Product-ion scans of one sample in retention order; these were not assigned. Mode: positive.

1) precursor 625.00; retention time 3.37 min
strong (>30%): 162.0373 349.1834
medium (5-30%): 111.0448 121.0888 128.0511 149.0234 174.1487 255.0841 329.0705 350.1868

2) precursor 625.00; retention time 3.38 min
strong (>30%): 349.1835
medium (5-30%): 111.0449 121.0888 162.0375 174.1488 226.0437 255.0843 283.0653 329.0706 350.1868

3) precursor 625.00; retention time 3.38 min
strong (>30%): 349.1838
medium (5-30%): 121.0889 162.0379 222.1492 226.0440 255.0842 283.0655 329.0713 350.1871 363.1633

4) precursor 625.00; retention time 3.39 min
strong (>30%): 349.1837
medium (5-30%): 121.0889 162.0380 222.1496 226.0439 255.0842 283.0654 329.0708 350.1872 363.1629

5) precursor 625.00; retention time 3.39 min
strong (>30%): 349.1839
medium (5-30%): 111.0447 121.0889 222.1495 226.0441 255.0844 283.0656 329.0710 350.1870 363.1632

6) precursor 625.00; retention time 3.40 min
strong (>30%): 349.1840
medium (5-30%): 111.0445 121.0887 222.1497 226.0437 255.0844 283.0655 329.0709 350.1874 363.1632

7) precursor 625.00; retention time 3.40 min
strong (>30%): 349.1833
medium (5-30%): 111.0443 121.0888 222.1492 226.0440 255.0841 283.0652 329.0707 350.1880 363.1626

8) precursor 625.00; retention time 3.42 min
strong (>30%): 349.1837
medium (5-30%): 87.0443 107.0605 111.0446 149.0236 162.0377 174.1487 243.1488 255.0843 350.1869

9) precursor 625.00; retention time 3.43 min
strong (>30%): 349.1838
medium (5-30%): 87.0444 107.0607 111.0448 149.0240 162.0381 174.1488 243.1494 255.0841 350.1865

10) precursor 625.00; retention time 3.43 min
strong (>30%): 107.0608 162.0386 255.0845 349.1839
medium (5-30%): 87.0446 111.0450 149.0240 174.1488 189.1394 243.1489

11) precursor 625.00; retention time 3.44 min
strong (>30%): 87.0443 107.0607 112.1123 162.0381 189.1387 192.1395 220.1338 243.1489 255.0838 349.1832

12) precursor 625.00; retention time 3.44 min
strong (>30%): 107.0608 112.1122 162.0385 189.1387 192.1396 220.1336 243.1490 255.0843 330.1815
medium (5-30%): 191.0816

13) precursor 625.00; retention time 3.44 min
strong (>30%): 107.0607 161.0710 162.0383 189.1390 191.0815 192.1394 220.1339 243.1492 255.0847 330.1815

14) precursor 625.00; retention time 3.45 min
strong (>30%): 107.0606 161.0717 162.0386 189.1391 191.0817 192.1393 220.1335 243.1490 255.0841 330.1818

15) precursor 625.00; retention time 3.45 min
strong (>30%): 107.0607 112.1127 136.0761 162.0381 189.1390 192.1392 220.1337 243.1494 255.0843 330.1815

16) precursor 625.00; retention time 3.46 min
strong (>30%): 107.0607 121.0889 162.0383 189.1389 192.1391 220.1334 255.0835 287.1107 330.1810 433.2038

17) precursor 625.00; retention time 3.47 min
strong (>30%): 107.0609 112.1123 121.0883 162.0378 163.0496 189.1387 206.1542 255.0841 287.1110 433.2039

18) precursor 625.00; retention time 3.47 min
strong (>30%): 107.0606 121.0886 162.0382 163.0492 189.1388 255.0839 287.1107 433.2041
medium (5-30%): 112.1124 207.1500

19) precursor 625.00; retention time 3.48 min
strong (>30%): 107.0607 162.0381 189.1388 287.1104 433.2043
medium (5-30%): 80.0497 121.0881 163.0491 207.1498 255.0833

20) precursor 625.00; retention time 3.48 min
strong (>30%): 80.0496 107.0605 162.0379 189.1389 287.1109
medium (5-30%): 55.0544 83.0856 163.0491 207.1495 433.2046

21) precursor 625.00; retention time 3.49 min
strong (>30%): 107.0605 162.0375 189.1387 287.1103 433.2039
medium (5-30%): 80.0497 163.0471 207.1498 394.2307 410.0901

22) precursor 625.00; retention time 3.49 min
strong (>30%): 107.0605 162.0375 189.1390 287.1105 410.0904
medium (5-30%): 80.0499 163.0474 207.1496 394.2309 433.2040

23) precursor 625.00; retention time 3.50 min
strong (>30%): 107.0605 162.0375 163.0474 189.1390 287.1107 410.0905 433.2042
medium (5-30%): 80.0498 207.1498 394.2309

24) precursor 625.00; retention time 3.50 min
strong (>30%): 107.0605 162.0374 163.0485 189.1387 287.1102 394.2311 410.0905 433.2043
medium (5-30%): 121.0887 229.0693

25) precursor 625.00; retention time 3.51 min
strong (>30%): 162.0378 163.0488 287.1106 433.2044
medium (5-30%): 107.0602 189.1393 229.0695 255.0825 394.2311 410.0913

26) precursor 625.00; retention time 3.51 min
strong (>30%): 162.0381 287.1102 433.2046
medium (5-30%): 112.1123 163.0494 229.0687 255.0814 288.1136 394.2311 539.2669

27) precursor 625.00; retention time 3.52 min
strong (>30%): 287.1104 433.2043
medium (5-30%): 113.0234 162.0385 163.0494 229.0695 255.0820 288.1140 394.2309 539.2664

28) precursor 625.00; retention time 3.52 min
strong (>30%): 287.1104 433.2048
medium (5-30%): 112.1124 113.0236 162.0385 229.0689 288.1140 394.2312 539.2665 610.3071

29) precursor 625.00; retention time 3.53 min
strong (>30%): 287.1104 433.2039
medium (5-30%): 112.1124 113.0233 162.0385 192.0486 229.0689 288.1140 394.2301 610.3077

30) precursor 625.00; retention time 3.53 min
strong (>30%): 287.1106 433.2044
medium (5-30%): 113.0236 162.0384 192.0491 229.0694 288.1143 394.2311 539.2673 610.3059

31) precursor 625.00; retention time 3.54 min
strong (>30%): 287.1107 433.2044
medium (5-30%): 113.0236 162.0391 192.0485 229.0697 288.1143 394.2307 539.2673 610.3073

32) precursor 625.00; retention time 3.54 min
strong (>30%): 287.1104 433.2043
medium (5-30%): 113.0235 162.0385 229.0691 288.1141 394.2311 434.2085 539.2667 610.3068

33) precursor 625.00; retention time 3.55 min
strong (>30%): 287.1104 433.2045
medium (5-30%): 112.1125 113.0237 162.0384 229.0692 288.1137 394.2310 539.2667 610.3073

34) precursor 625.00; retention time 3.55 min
strong (>30%): 229.0694 287.1107 394.2309
medium (5-30%): 113.0234 162.0381 288.1140 407.1890 433.2041 539.2668 610.3076

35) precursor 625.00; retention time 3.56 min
strong (>30%): 162.0379 229.0690 287.1101 394.2300
medium (5-30%): 112.1123 113.0234 393.2089 407.1881 433.2044 610.3070

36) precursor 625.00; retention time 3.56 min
strong (>30%): 162.0380 229.0693 287.1103 393.2091 394.2289 407.1889
medium (5-30%): 113.0237 192.0488 447.1477 610.3068

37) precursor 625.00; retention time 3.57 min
strong (>30%): 162.0380 229.0690 287.1105 393.2093 394.2260 407.1890
medium (5-30%): 192.0482 447.1488 506.3315 610.3067

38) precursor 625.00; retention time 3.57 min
strong (>30%): 287.1107 393.2097 394.2227
medium (5-30%): 112.1123 162.0384 192.0489 229.0692 407.1888 447.1481 506.3320

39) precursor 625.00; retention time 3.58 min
strong (>30%): 393.2092
medium (5-30%): 112.1123 162.0385 192.0482 229.0690 287.1105 394.2194 407.1888 447.1483 506.3309

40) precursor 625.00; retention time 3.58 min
strong (>30%): 393.2096
medium (5-30%): 112.1124 162.0383 192.0488 229.0696 287.1106 394.2202 407.1891 447.1480 506.3310

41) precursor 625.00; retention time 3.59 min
strong (>30%): 393.2097
medium (5-30%): 162.0385 192.0484 229.0694 287.1103 394.2202 407.1887 447.1478 506.3309
weak (<5%): 395.2224

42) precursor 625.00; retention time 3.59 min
strong (>30%): 393.2098
medium (5-30%): 192.0486 229.0691 287.1104 394.2202 407.1887 447.1476 506.3312
weak (<5%): 162.0386 395.2233

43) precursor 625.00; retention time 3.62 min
strong (>30%): 393.2101
medium (5-30%): 192.0485 229.0712 287.1108 394.2168 407.1894 447.1481 506.3313
weak (<5%): 393.4107 409.1831

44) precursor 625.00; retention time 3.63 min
strong (>30%): 393.2096
medium (5-30%): 192.0484 229.0710 287.1111 394.2169 407.1891 447.1481 506.3309
weak (<5%): 133.0862 409.1834

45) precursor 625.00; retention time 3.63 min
strong (>30%): 393.2099
medium (5-30%): 192.0484 394.2181 407.1891
weak (<5%): 133.0862 229.0707 287.1106 409.1831 421.1687 447.1479

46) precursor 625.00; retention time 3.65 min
strong (>30%): 393.2102
medium (5-30%): 192.0483 394.2151
weak (<5%): 354.1012 407.1895 447.1484

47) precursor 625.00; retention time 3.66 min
strong (>30%): 192.0483 393.2100
medium (5-30%): 149.0238 162.0383 193.0515 331.1371 354.1015 394.2143 407.1891 447.1484

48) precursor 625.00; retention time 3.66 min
strong (>30%): 192.0483 393.2099
medium (5-30%): 130.0655 149.0237 162.0385 193.0512 331.1370 354.1015 394.2140 447.1484

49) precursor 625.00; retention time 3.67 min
strong (>30%): 192.0482
medium (5-30%): 112.1126 149.0236 162.0383 193.0516 215.0530 331.1367 354.1015 393.2093 447.1491

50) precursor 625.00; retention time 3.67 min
strong (>30%): 192.0482
medium (5-30%): 128.0532 149.0237 162.0380 193.0511 215.0529 331.1363 354.1012 447.1483 506.3311

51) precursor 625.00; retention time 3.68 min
strong (>30%): 192.0482
medium (5-30%): 149.0239 162.0383 193.0515 215.0530 331.1370 354.1014 447.1487 477.2310 506.3314

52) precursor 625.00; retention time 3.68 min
strong (>30%): 192.0484
medium (5-30%): 149.0240 162.0387 193.0515 331.1369 354.1023 403.1218 447.1490 477.2304 506.3315

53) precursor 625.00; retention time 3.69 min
strong (>30%): 149.0238 192.0483 506.3315
medium (5-30%): 193.0516 215.0534 289.1627 331.1368 403.1218 447.1490 477.2313

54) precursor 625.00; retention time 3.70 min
strong (>30%): 192.0481 506.3311
medium (5-30%): 149.0235 193.0513 289.1628 331.1371 354.1013 403.1217 447.1481 477.2310

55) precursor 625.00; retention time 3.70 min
strong (>30%): 192.0483 477.2312 506.3319
medium (5-30%): 149.0236 193.0514 215.0530 331.1371 354.1015 447.1485 496.2450

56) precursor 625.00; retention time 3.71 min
strong (>30%): 192.0483 477.2312
medium (5-30%): 149.0240 193.0516 215.0530 331.1371 354.1014 447.1483 496.2440 506.3317

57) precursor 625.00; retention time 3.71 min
strong (>30%): 192.0482 477.2308
medium (5-30%): 149.0237 193.0517 215.0523 331.1370 354.1013 447.1477 496.2440 506.3307

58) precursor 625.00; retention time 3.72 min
strong (>30%): 192.0484 477.2310
medium (5-30%): 112.1125 162.0385 193.0518 215.0527 331.1371 354.1013 447.1488 496.2450

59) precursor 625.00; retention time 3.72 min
strong (>30%): 192.0480
medium (5-30%): 128.0524 130.0651 162.0384 193.0513 331.1370 354.1012 447.1482 477.2308 496.2441

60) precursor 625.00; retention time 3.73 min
strong (>30%): 192.0481
medium (5-30%): 128.0513 130.0655 162.0379 193.0514 331.1367 354.1008 447.1480 477.2306 496.2437

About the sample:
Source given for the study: cover crops
Setting: hydroponic
Method: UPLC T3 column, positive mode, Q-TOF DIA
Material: root exudate
Project: CoverCrop RootExudates LCMS/MS DIA
Tags: cover crops, root exudates
